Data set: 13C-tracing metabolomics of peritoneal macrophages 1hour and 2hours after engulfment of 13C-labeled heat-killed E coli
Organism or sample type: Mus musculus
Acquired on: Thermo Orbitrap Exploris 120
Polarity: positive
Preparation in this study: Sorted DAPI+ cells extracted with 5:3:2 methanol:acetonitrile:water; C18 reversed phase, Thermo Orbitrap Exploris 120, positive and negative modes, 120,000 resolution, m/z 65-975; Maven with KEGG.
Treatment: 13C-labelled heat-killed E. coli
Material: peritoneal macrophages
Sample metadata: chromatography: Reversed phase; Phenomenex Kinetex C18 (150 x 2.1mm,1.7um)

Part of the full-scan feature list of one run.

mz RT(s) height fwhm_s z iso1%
124.087 209 2.2e6 2 1 6
83.061 209 1.7e6 3 - -
81.045 209 2.0e6 11 - -
102.128 210 1.5e6 4 - -
69.045 216 1.8e6 2 - -
124.087 219 2.1e6 3 - -
81.045 219 2.1e6 7 - -
102.128 220 1.8e6 3 - -
216.923 221 1.4e6 5 - -
130.159 221 3.3e6 20 - -
371.316 221 1.8e6 2 1 23
393.298 222 1.6e7 2 1 24
130.159 222 5.1e6 1 - -
102.128 222 4.4e6 2 - -
88.112 222 2.2e6 2 - -
69.045 222 3.6e6 1 1 3
90.977 223 2.3e6 3 - -
158.964 223 2.1e6 4 - -
294.939 223 1.6e6 3 1 4
130.159 223 9.1e6 1 1 9
144.982 223 7.9e6 2 1 4
102.128 223 6.9e6 1 1 6
226.951 223 6.6e6 4 1 3
69.045 223 5.6e6 2 1 2
88.112 223 3.4e6 1 1 3
216.923 223 2.6e6 2 1 2
74.096 223 2.1e6 3 1 3
362.926 223 1.6e6 3 1 6
153.139 223 3.4e6 4 1 9
150.128 223 2.7e6 9 1 12
110.020 223 2.9e6 1 - -
112.018 223 1.7e6 1 - -
94.045 224 5.8e6 1 - -
91.505 224 3.3e6 1 - -
159.969 224 1.6e6 1 - -
154.990 224 2.6e7 1 - -
223.988 224 4.7e6 6 - -
89.507 224 8.4e7 1 - -
130.533 224 8.2e6 1 - -
82.537 224 1.6e6 2 - -
111.020 225 1.2e8 1 1 0
186.981 225 1.1e7 2 1 7
159.969 225 8.4e6 1 - -
91.505 225 4.8e6 2 - -
140.996 225 3.1e6 2 - -
111.519 225 3.1e6 3 - -
131.974 225 1.9e6 1 - -
110.020 225 2.3e8 1 1 0
111.020 225 1.3e8 3 1 0
113.964 225 2.6e7 1 - -
110.522 225 2.0e7 1 - -
131.534 225 1.9e7 2 - -
90.507 225 1.3e7 3 - -
139.988 225 1.3e7 2 1 6
111.522 225 1.1e7 2 - -
207.018 225 9.1e6 3 1 7
100.510 225 8.5e6 2 - -
118.528 225 4.9e6 2 - -
112.520 225 4.2e6 4 - -
109.522 225 3.7e6 3 - -
165.991 225 3.4e6 3 - -
122.547 225 3.0e6 2 - -
112.518 225 2.6e6 3 - -
226.012 225 2.2e6 2 1 6
115.964 225 2.0e6 2 - -
89.008 225 1.6e6 2 - -
110.020 225 2.6e8 2 1 0
141.959 225 3.8e7 9 1 3
99.512 225 2.2e7 3 - -
102.034 225 1.6e7 1 - -
287.889 225 1.5e7 5 1 5
328.915 225 1.1e7 4 1 9
138.995 225 4.0e6 4 - -
305.899 225 3.7e6 5 - -
167.013 225 3.3e6 3 - -
156.991 225 3.1e6 6 1 7
132.035 225 2.0e6 3 - -
434.306 225 1.9e6 3 2 36
98.014 225 1.9e6 2 - -
271.916 225 1.8e6 3 - -
181.988 225 1.8e6 2 - -
184.001 225 1.8e6 2 - -
326.920 225 1.6e6 3 1 9
182.985 225 9.7e7 6 1 6
132.531 225 7.0e6 2 - -
180.990 225 6.0e6 6 1 6
125.986 225 2.7e6 3 - -
119.014 225 2.3e6 1 - -
285.894 225 2.1e6 3 - -
224.012 225 1.9e6 4 - -
205.017 226 1.1e7 4 1 7
97.515 226 7.3e6 2 - -
163.991 226 6.1e6 2 1 6
90.526 226 5.6e6 4 - -
113.017 226 5.4e6 2 - -
110.519 226 4.4e6 2 - -
130.522 226 3.4e6 1 - -
183.986 226 2.1e6 6 2 36
89.507 226 1.2e8 3 - -
102.034 226 1.5e7 2 - -
90.008 226 7.7e6 2 - -
110.521 226 7.3e6 10 - -
81.521 226 3.1e6 4 - -
139.963 226 2.2e6 6 - -
110.020 226 2.9e8 2 - -
98.512 226 1.3e8 2 - -
110.522 226 2.6e7 10 - -
109.023 226 1.9e7 3 - -
99.014 226 9.3e6 10 - -
88.509 226 7.1e6 3 - -
109.524 226 1.5e6 6 - -
154.990 227 6.1e7 11 1 4
130.533 227 1.1e7 2 - -
118.528 227 5.4e6 2 - -
68.993 227 4.2e6 4 - -
165.983 227 1.6e6 5 - -
88.509 227 6.3e6 2 - -
152.995 227 3.7e6 4 1 6
116.524 227 1.9e6 4 - -
111.968 227 1.9e6 16 - -
131.035 227 1.5e6 4 - -
140.951 227 1.5e6 4 - -
89.507 227 1.1e8 1 - -
110.522 227 2.4e7 1 - -
99.512 227 1.1e7 7 - -
90.009 227 7.1e6 11 - -
77.999 227 3.4e6 3 - -
195.993 227 2.7e6 6 - -
113.964 227 3.3e7 2 - -
167.999 228 2.2e6 5 - -
155.991 228 1.5e6 11 - -
89.507 228 1.2e8 3 - -
110.023 228 2.3e6 4 - -
97.515 228 8.4e6 3 - -
159.969 228 6.7e6 4 - -
131.534 228 9.2e6 7 - -
172.956 228 3.3e6 9 - -
98.512 229 1.2e8 1 - -
112.018 229 2.1e7 6 - -
202.078 229 2.3e6 18 1 21
109.023 229 1.5e7 1 - -
77.999 229 4.1e6 6 - -
68.993 229 3.8e6 2 - -
99.013 229 2.6e6 10 - -
98.512 230 1.2e8 1 - -
90.507 230 4.8e6 4 - -
88.509 230 6.6e6 5 - -
113.964 230 3.6e7 2 - -
109.023 230 1.4e7 4 1 3
97.515 230 7.8e6 2 - -
159.969 230 6.2e6 2 - -
131.974 230 5.0e6 7 - -
90.007 230 2.3e6 12 1 9
89.507 230 1.0e8 2 - -
110.020 231 2.2e8 5 - -
118.528 231 5.1e6 4 - -
89.507 231 1.1e8 1 - -
68.994 231 4.3e6 1 - -
98.512 231 1.2e8 1 - -
89.507 231 9.4e7 1 1 3
113.964 231 3.2e7 1 1 3
119.536 232 1.5e6 15 - -
98.512 232 1.1e8 1 - -
89.507 232 9.5e7 1 1 3
89.507 233 9.0e7 1 - -
68.993 233 3.2e6 3 - -
88.509 233 5.4e6 1 - -
90.507 233 2.8e6 1 - -
98.512 233 1.1e8 1 1 0
98.512 234 1.0e8 1 1 0
182.985 234 3.8e7 7 - -
97.515 234 6.8e6 3 1 11
77.999 234 2.8e6 2 - -
89.507 235 8.0e7 3 - -
113.964 235 3.0e7 3 - -
111.020 235 2.2e7 4 - -
99.014 235 6.7e6 2 - -
88.509 235 4.8e6 3 - -
110.522 235 1.4e7 2 - -
159.969 235 4.6e6 11 - -
118.528 235 4.0e6 2 - -
184.986 235 2.8e6 1 - -
110.020 235 1.5e8 3 - -
98.512 235 1.1e8 3 - -
109.023 236 1.0e7 2 - -
68.993 236 2.8e6 3 - -
90.507 236 2.5e6 8 - -
112.018 236 8.2e6 1 - -
118.528 236 3.9e6 2 - -
110.522 236 1.2e7 6 - -
184.986 236 2.6e6 1 - -
158.961 237 8.3e6 3 - -
89.507 237 7.2e7 3 - -
109.023 237 7.9e6 6 - -
112.018 237 7.8e6 2 - -
88.509 237 4.1e6 3 - -
184.986 237 2.3e6 7 - -
98.512 237 8.5e7 2 - -
113.964 237 2.7e7 3 - -
97.515 237 5.5e6 2 - -
